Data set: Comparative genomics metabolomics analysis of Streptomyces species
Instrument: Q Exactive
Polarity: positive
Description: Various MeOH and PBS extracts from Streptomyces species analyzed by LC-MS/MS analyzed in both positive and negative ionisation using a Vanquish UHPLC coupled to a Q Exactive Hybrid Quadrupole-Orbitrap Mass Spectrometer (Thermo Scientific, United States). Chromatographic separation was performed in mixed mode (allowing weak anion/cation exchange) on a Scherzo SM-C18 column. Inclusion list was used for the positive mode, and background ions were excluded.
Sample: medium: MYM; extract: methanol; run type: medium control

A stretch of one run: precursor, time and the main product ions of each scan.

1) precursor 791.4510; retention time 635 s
mz = [791.4553, 773.4440, 729.4545, 659.4128, 457.4023, 445.2913, 427.2827, 357.2433, 107.0858, 95.0861, 86.0970, 84.0816, 72.0815]
intensity = [715, 86, 1000, 53, 46, 93, 149, 48, 43, 46, 85, 42, 46]

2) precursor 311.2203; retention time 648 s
mz = [311.2192, 294.2143, 293.2109, 276.2039, 275.2003, 195.1379, 177.1275, 163.1118, 149.0962, 147.1169, 145.1011, 139.1118, 135.1169, 133.1012, 131.0856, 125.0963, 121.1014, 119.0857, 119.0494, 111.0808, 109.1015, 107.0859, 105.0703, 99.0809, 97.1016, 97.0653, 95.0860, 95.0497, 93.0704, 91.0547, 83.0861, 83.0497, 81.0705, 81.0341, 79.0549, 71.0862]
intensity = [1000, 51, 299, 57, 153, 36, 37, 91, 38, 38, 48, 75, 47, 58, 63, 69, 74, 66, 47, 45, 117, 86, 70, 58, 62, 37, 148, 78, 106, 70, 91, 49, 129, 38, 79, 65]

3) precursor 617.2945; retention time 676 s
mz = [617.2913, 558.1667, 499.1530, 498.1469, 470.2260, 452.2166, 424.2197, 323.1576, 305.1461, 287.1364, 277.1521, 224.0891, 206.0790, 188.0680, 178.0838, 133.1014, 120.0810, 93.0705, 84.0814]
intensity = [1000, 197, 138, 45, 335, 22, 49, 343, 17, 30, 65, 111, 28, 54, 50, 17, 15, 15, 15]

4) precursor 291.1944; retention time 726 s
mz = [166.0861, 120.0810]
intensity = [518, 1000]

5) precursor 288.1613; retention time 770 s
mz = [288.1621, 273.1380, 270.2283, 197.1077, 196.1125, 183.1043, 182.0965, 181.0848, 180.0806, 168.0809, 167.0730, 165.0701, 106.0656, 95.0860]
intensity = [1000, 6, 10, 28, 7, 137, 105, 37, 35, 12, 15, 5, 20, 6]

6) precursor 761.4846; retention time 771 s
mz = [745.4573, 731.4561, 719.4976, 713.4440, 701.4504, 699.4466, 631.4143, 517.3404, 516.3397, 239.1158, 238.1130, 237.1097]
intensity = [1000, 57, 301, 63, 637, 55, 56, 61, 47, 43, 113, 272]

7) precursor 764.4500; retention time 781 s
mz = [746.4566, 720.4839, 718.4549, 714.4344, 702.4535, 701.4510, 700.4471, 670.4387, 632.4114, 238.1126, 237.1095]
intensity = [450, 143, 41, 43, 1000, 57, 142, 41, 53, 73, 148]

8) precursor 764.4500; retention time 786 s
mz = [746.4562, 720.4781, 702.4539, 701.4493, 700.4512, 658.4778, 632.4125, 238.1137, 237.1094, 89.0604, 87.0449]
intensity = [395, 163, 1000, 60, 103, 46, 90, 66, 154, 69, 107]

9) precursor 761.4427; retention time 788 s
mz = [745.4564, 719.4875, 701.4505, 699.4437, 631.4095, 237.1096]
intensity = [288, 111, 1000, 45, 76, 116]

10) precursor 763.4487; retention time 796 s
mz = [745.4506, 719.4835, 701.4513, 700.4482, 699.4387, 631.4092, 237.1095]
intensity = [698, 105, 1000, 47, 43, 74, 122]

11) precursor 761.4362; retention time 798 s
mz = [745.4507, 719.4750, 701.4520, 700.4479, 699.4420, 631.4091, 237.1103]
intensity = [958, 93, 1000, 51, 48, 91, 164]

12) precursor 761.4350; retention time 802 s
mz = [745.4496, 745.3135, 701.4515, 700.4464, 699.4432, 631.4097, 238.1128, 237.1101]
intensity = [1000, 47, 906, 43, 61, 67, 52, 125]

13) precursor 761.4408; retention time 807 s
mz = [745.4485, 719.4618, 701.4510, 699.4418, 657.4601, 631.4052, 587.4175, 238.1127, 237.1096]
intensity = [620, 45, 1000, 73, 88, 53, 64, 55, 108]

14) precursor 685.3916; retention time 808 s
mz = [653.3660, 635.3534, 583.3238, 565.3144, 539.3339, 521.3231, 509.3332, 503.2595, 471.2365, 453.2228, 425.2246, 409.2343, 371.2203, 353.2304]
intensity = [1000, 174, 106, 55, 55, 63, 84, 178, 155, 83, 40, 79, 43, 46]

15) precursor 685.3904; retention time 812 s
mz = [653.3661, 635.3572, 583.3238, 565.3115, 539.3310, 521.3254, 509.3385, 503.2600, 471.2346, 453.2246, 443.2381, 427.2449, 425.2302, 409.2372, 233.1149, 163.0730]
intensity = [1000, 172, 106, 50, 64, 69, 110, 186, 150, 121, 42, 48, 69, 61, 57, 41]

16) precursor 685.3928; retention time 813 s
mz = [653.3660, 635.3553, 583.3255, 565.3135, 521.3244, 509.3386, 503.2607, 471.2346, 453.2250, 443.2394, 427.2451, 409.2353, 233.1145]
intensity = [1000, 181, 119, 48, 56, 139, 185, 214, 129, 42, 47, 42, 45]

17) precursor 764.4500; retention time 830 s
mz = [764.4537, 746.4485, 720.4670, 702.4534, 701.4522, 700.4478, 658.4644, 632.4108, 588.4214, 238.1132, 237.1096]
intensity = [1000, 141, 39, 886, 51, 105, 85, 39, 62, 49, 62]

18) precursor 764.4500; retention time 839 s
mz = [764.4537, 746.4497, 720.4614, 702.4535, 701.4543, 700.4476, 658.4628, 632.4098, 588.4231, 238.1123, 237.1103]
intensity = [1000, 198, 34, 792, 50, 99, 78, 34, 49, 34, 53]

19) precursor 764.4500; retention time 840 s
mz = [764.4536, 746.4496, 720.4648, 702.4536, 701.4514, 700.4478, 658.4620, 632.4101, 588.4235, 238.1135, 237.1101]
intensity = [1000, 177, 36, 828, 50, 87, 76, 37, 48, 46, 64]

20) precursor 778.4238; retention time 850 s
mz = [760.4549, 716.4218, 628.2238, 603.6197, 379.0666, 251.1237, 220.7735, 202.9779, 76.1034]
intensity = [184, 1000, 47, 48, 49, 45, 54, 44, 46]

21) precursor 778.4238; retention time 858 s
mz = [760.4600, 716.4215, 684.5444, 445.9918, 218.0066, 209.2169, 207.0851, 109.0860]
intensity = [130, 1000, 55, 56, 42, 54, 43, 44]

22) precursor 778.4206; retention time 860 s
mz = [760.4599, 716.4207, 255.1612, 109.1015, 93.0706]
intensity = [220, 1000, 55, 58, 48]

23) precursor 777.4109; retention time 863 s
mz = [760.4639, 716.4216, 711.4716, 690.8922, 407.1966, 356.9167, 267.0521, 263.1343, 211.0469, 185.2118, 91.9247]
intensity = [325, 1000, 75, 67, 60, 64, 60, 57, 63, 65, 91]

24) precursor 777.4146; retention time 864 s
mz = [760.4604, 716.4222, 110.8118, 99.9922]
intensity = [254, 1000, 50, 58]

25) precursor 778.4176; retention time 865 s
mz = [760.4592, 716.4227, 715.4232, 711.4836, 652.4851, 614.8901, 593.4623, 346.0597, 301.8145, 123.0932, 123.0814, 96.9629, 91.9246]
intensity = [250, 1000, 69, 193, 74, 66, 65, 67, 57, 55, 53, 65, 60]

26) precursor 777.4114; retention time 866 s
mz = [760.4648, 716.4212, 715.4072, 711.4811, 689.6235, 257.8640, 107.0856, 86.0135]
intensity = [288, 1000, 73, 212, 66, 51, 57, 48]

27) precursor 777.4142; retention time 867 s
mz = [760.4565, 716.4227, 711.4851, 698.4340, 414.8445, 291.7833, 255.1050, 219.1488, 71.9443]
intensity = [233, 1000, 281, 69, 57, 53, 54, 72, 51]

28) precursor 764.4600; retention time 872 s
mz = [764.4568, 746.4512, 732.4430, 720.4686, 702.4566, 700.4514, 658.4713, 588.4275, 238.1139, 237.1098]
intensity = [1000, 351, 15, 30, 165, 20, 23, 15, 26, 48]

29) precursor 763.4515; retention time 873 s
mz = [763.4555, 745.4487, 731.4611, 719.4684, 701.4523, 699.4451, 657.4592, 631.4077, 237.1100]
intensity = [1000, 285, 16, 35, 256, 12, 24, 13, 55]

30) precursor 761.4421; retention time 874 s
mz = [745.4495, 731.4461, 719.4656, 701.4514, 699.4443, 657.4616, 499.3026, 237.1099]
intensity = [1000, 41, 112, 813, 40, 66, 44, 155]

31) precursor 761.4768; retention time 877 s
mz = [745.4473, 719.4674, 701.4545, 642.1039, 341.0103, 269.2528, 237.1097]
intensity = [1000, 150, 577, 146, 133, 148, 116]

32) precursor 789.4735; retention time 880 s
mz = [789.4757, 745.4831, 573.5187, 548.5084, 543.3291, 475.7015, 364.4122, 302.1678, 252.7285, 237.1104, 205.9030, 108.9990, 78.8767]
intensity = [1000, 102, 40, 36, 45, 46, 39, 38, 39, 127, 39, 33, 34]

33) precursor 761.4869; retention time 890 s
mz = [745.4479, 731.4582, 719.4716, 701.4517, 657.4624, 587.4186, 251.1257, 237.1097]
intensity = [1000, 82, 159, 593, 69, 68, 54, 195]

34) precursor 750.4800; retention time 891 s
mz = [750.4739, 732.4622, 706.4761, 688.4484, 552.5302, 396.0986, 380.2070, 239.1148, 238.1135, 237.1096, 171.1157, 153.9142, 93.0707]
intensity = [1000, 107, 100, 28, 17, 17, 20, 19, 33, 31, 17, 16, 14]

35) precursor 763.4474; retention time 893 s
mz = [746.4512, 720.4666, 702.4581, 664.5010, 237.1100, 109.1011]
intensity = [1000, 173, 341, 71, 91, 40]

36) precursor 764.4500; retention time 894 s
mz = [764.4483, 746.4525, 732.4592, 720.4716, 702.4604, 664.4990, 476.0010, 447.2516, 297.0882, 285.7886, 237.1100, 116.0621, 90.0881, 72.9475]
intensity = [1000, 464, 28, 98, 126, 46, 22, 21, 19, 23, 42, 19, 20, 19]

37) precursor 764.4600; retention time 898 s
mz = [757.1667, 746.4525, 732.4571, 720.4683, 702.4567, 690.4490, 664.5034, 500.2974, 237.1091, 192.1644]
intensity = [41, 1000, 72, 220, 327, 45, 273, 59, 108, 40]

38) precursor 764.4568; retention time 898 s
mz = [746.4521, 732.4519, 730.4803, 720.4609, 702.4590, 664.5026, 473.5162, 322.7617, 238.1120, 237.1100, 133.1476]
intensity = [1000, 78, 42, 132, 341, 289, 50, 44, 46, 106, 43]

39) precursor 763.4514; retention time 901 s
mz = [763.4467, 745.4487, 731.4622, 719.4670, 701.4548, 687.4660, 657.4619, 237.1095]
intensity = [1000, 590, 244, 80, 279, 28, 24, 104]

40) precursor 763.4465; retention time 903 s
mz = [746.4520, 732.4565, 720.4649, 702.4504, 531.2610, 417.0312, 237.1109, 116.1414, 111.1177, 81.9789, 80.9601]
intensity = [1000, 149, 115, 221, 60, 67, 64, 55, 52, 56, 57]
